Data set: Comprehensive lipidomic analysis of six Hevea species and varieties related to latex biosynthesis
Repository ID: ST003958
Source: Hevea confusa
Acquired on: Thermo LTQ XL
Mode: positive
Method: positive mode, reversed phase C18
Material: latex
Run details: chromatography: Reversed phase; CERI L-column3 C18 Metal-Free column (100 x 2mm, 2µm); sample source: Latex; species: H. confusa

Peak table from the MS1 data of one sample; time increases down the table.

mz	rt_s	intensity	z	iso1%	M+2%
991.6	969	6.1e3	-	-	-
223.1	969	5.3e3	-	-	-
870.7	969	4.3e3	-	-	-
327.2	970	4.9e3	-	-	-
219.2	970	4.3e3	-	-	-
687.2	970	3.2e3	-	-	-
841.5	972	5.8e3	-	-	-
356.1	972	2.5e3	-	-	-
907.6	973	4.3e3	-	-	-
221.1	973	3.5e3	-	-	-
707.4	974	5.4e3	-	-	-
887.5	974	4.3e3	-	-	-
708.4	974	4.0e3	-	-	-
858.5	975	4.9e3	1	50	-
497.2	975	4.6e3	-	-	-
249.1	975	2.7e3	-	-	-
842.4	975	4.2e3	-	-	-
427.2	975	2.8e3	-	-	-
886.5	977	5.5e3	-	-	-
752.6	977	3.8e3	-	-	-
747.5	977	2.8e3	-	-	-
430.1	977	2.3e3	-	-	-
341.1	978	5.8e3	-	-	-
725.5	978	4.7e3	-	-	-
791.4	978	2.6e3	-	-	-
231.1	979	2.2e3	-	-	-
736.5	979	8.0e3	-	-	-
751.6	979	6.0e3	-	-	-
519.2	979	3.3e3	-	-	-
696.5	980	5.9e3	1	47	-
1004.3	980	2.4e3	-	-	-
596.2	980	2.1e3	-	-	-
503.1	981	5.9e3	-	-	-
737.5	982	4.1e3	-	-	-
281.1	982	3.7e3	-	-	-
667.4	982	3.0e3	-	-	-
716.2	982	7.3e3	-	-	-
1182.8	982	5.8e3	1	82	-
547.5	982	5.6e3	-	-	-
714.6	982	2.0e3	-	-	-
838.6	982	1.9e3	-	-	-
810.6	984	8.1e3	1	60	-
341.1	986	7.0e3	-	-	-
815.5	986	5.8e3	-	-	-
701.5	986	3.3e3	-	-	-
349.2	986	3.0e3	-	-	-
1166.8	989	7.6e3	1	91	-
531.4	991	6.7e3	-	-	-
519.2	995	4.4e3	-	-	-
337.3	995	3.0e3	-	-	-
1146.6	995	2.9e3	-	-	-
231.2	995	2.1e3	-	-	-
372.1	999	1.8e3	-	-	-
573.4	1007	3.5e3	-	-	-
1004.3	1007	2.7e3	-	-	-
697.5	1011	7.9e3	1	49	-
662.5	1015	5.0e3	1	57	-
283.3	1015	2.3e3	-	-	-
249.1	1015	2.1e3	-	-	-
311.3	1020	2.5e3	-	-	-
909.6	1024	5.5e3	1	65	-
883.2	1024	5.3e3	-	-	-
625.3	1024	3.7e3	-	-	-
519.2	1028	3.7e3	-	-	-
791.5	1028	3.6e3	-	-	-
225.0	1032	2.9e3	-	-	-
1303.3	1036	2.1e3	-	-	-
549.5	1040	3.7e3	-	-	-
331.2	1040	2.3e3	-	-	-
1011.5	1048	5.2e3	-	-	-
619.5	1052	4.1e3	-	-	-
679.4	1052	2.3e3	-	-	-
718.5	1056	4.1e3	-	-	-
337.3	1056	3.9e3	-	-	-
339.3	1056	3.3e3	-	-	-
813.2	1060	2.8e3	-	-	-
596.2	1060	2.2e3	-	-	-
742.6	1064	7.5e3	-	-	-
812.6	1064	6.8e3	-	-	-
562.5	1064	5.9e3	-	-	-
790.4	1064	4.2e3	-	-	-
737.2	1064	3.8e3	-	-	-
744.5	1068	7.6e3	1	59	-
209.1	1068	3.9e3	-	-	-
532.3	1068	3.8e3	-	-	-
219.2	1068	3.7e3	-	-	-
639.2	1068	2.9e3	-	-	-
885.5	1073	5.6e3	-	-	-
759.4	1073	3.4e3	-	-	-
231.2	1073	1.9e3	-	-	-
911.6	1085	4.9e3	-	-	-
544.5	1085	4.6e3	-	-	-
607.4	1089	6.4e3	-	-	-
779.6	1089	5.8e3	-	-	-
297.1	1089	2.3e3	-	-	-
696.6	1093	7.7e3	-	-	-
1195.8	1093	5.3e3	-	-	-
923.6	1093	3.8e3	-	-	-
746.4	1093	2.5e3	-	-	-
690.5	1096	2.8e3	-	-	-
563.5	1097	2.8e3	-	-	-
497.2	1100	5.5e3	-	-	-
225.0	1100	2.3e3	-	-	-
223.1	1102	5.1e3	-	-	-
1000.6	1106	7.3e3	-	-	-
1029.6	1106	4.2e3	-	-	-
819.6	1110	4.6e3	-	-	-
339.3	1110	4.4e3	-	-	-
371.1	1114	5.6e3	-	-	-
337.2	1118	4.0e3	-	-	-
639.2	1118	2.8e3	-	-	-
1258.6	1126	7.7e3	-	-	-
1236.8	1126	3.7e3	-	-	-
1146.6	1126	3.4e3	-	-	-
504.1	1126	2.1e3	-	-	-
814.6	1130	5.8e3	-	-	-
698.2	1130	5.5e3	-	-	-
219.2	1130	3.8e3	-	-	-
701.5	1134	6.0e3	-	-	-
739.5	1138	4.1e3	-	-	-
790.3	1138	3.8e3	-	-	-
429.1	1142	7.2e3	-	-	-
415.1	1150	7.8e3	1	26	-
645.5	1150	7.5e3	-	-	-
299.1	1150	6.3e3	-	-	-
221.1	1150	5.3e3	-	-	-
577.1	1150	4.6e3	-	-	-
349.2	1150	3.4e3	-	-	-
327.3	1150	3.4e3	-	-	-
687.2	1150	3.1e3	-	-	-
737.2	1150	2.8e3	-	-	-
225.1	1150	2.8e3	-	-	-
789.2	1154	2.1e3	-	-	-
808.2	1159	4.6e3	-	-	-
1004.3	1159	4.4e3	-	-	-
219.2	1159	3.7e3	-	-	-
417.0	1159	2.4e3	-	-	-
813.2	1163	3.3e3	-	-	-
249.1	1163	2.2e3	-	-	-
383.3	1167	7.0e3	-	-	-
596.2	1169	2.5e3	-	-	-
790.4	1173	4.2e3	-	-	-
714.6	1173	3.6e3	-	-	-
663.0	1184	8.0e3	-	-	-
663.1	1184	7.3e3	-	-	-
519.2	1184	7.2e3	-	-	-
295.2	1187	4.3e3	-	-	-
371.1	1199	7.9e3	-	-	-
497.2	1199	6.4e3	-	-	-
379.0	1203	4.4e3	-	-	-
223.1	1207	5.6e3	-	-	-
698.2	1207	5.0e3	-	-	-
299.1	1212	5.5e3	-	-	-
445.1	1212	4.7e3	-	-	-
532.3	1212	4.3e3	-	-	-
401.1	1216	6.5e3	-	-	-
361.0	1216	6.0e3	-	-	-
705.5	1220	5.8e3	-	-	-
489.0	1220	3.9e3	-	-	-
830.7	1232	8.1e3	-	-	-
355.2	1232	6.8e3	-	-	-
717.6	1232	5.2e3	-	-	-
737.2	1232	3.8e3	-	-	-
263.2	1232	2.7e3	-	-	-
249.1	1236	2.8e3	-	-	-
762.3	1240	4.3e3	-	-	-
619.5	1240	3.0e3	-	-	-
790.3	1240	2.8e3	1	78	-
719.5	1244	6.4e3	-	-	-
605.5	1248	5.2e3	-	-	-
1222.3	1252	6.9e3	1	51	-
1220.3	1252	4.8e3	1	99	-
728.6	1258	4.0e3	-	-	-
520.2	1258	2.0e3	-	-	-
719.5	1262	2.9e3	-	-	-
882.6	1266	6.0e3	-	-	-
416.0	1266	2.4e3	-	-	-
519.2	1271	6.9e3	-	-	-
770.6	1271	5.8e3	-	-	-
720.6	1271	3.1e3	-	-	-
975.3	1271	2.8e3	-	-	-
359.0	1275	7.7e3	-	-	-
281.1	1275	7.2e3	-	-	-
225.0	1275	4.3e3	-	-	-
747.6	1275	3.3e3	-	-	-
551.5	1279	7.1e3	-	-	-
223.1	1279	6.0e3	-	-	-
979.7	1279	5.4e3	-	-	-
483.4	1279	4.7e3	-	-	-
737.2	1279	4.0e3	-	-	-
327.2	1279	3.7e3	-	-	-
297.1	1279	2.6e3	-	-	-
251.2	1279	2.0e3	-	-	-
1259.6	1283	7.3e3	-	-	-
790.4	1283	5.1e3	-	-	-
591.5	1283	4.4e3	-	-	-
927.2	1283	4.0e3	-	-	-
721.6	1283	3.8e3	-	-	-
698.6	1283	3.6e3	-	-	-
665.4	1283	3.3e3	-	-	-
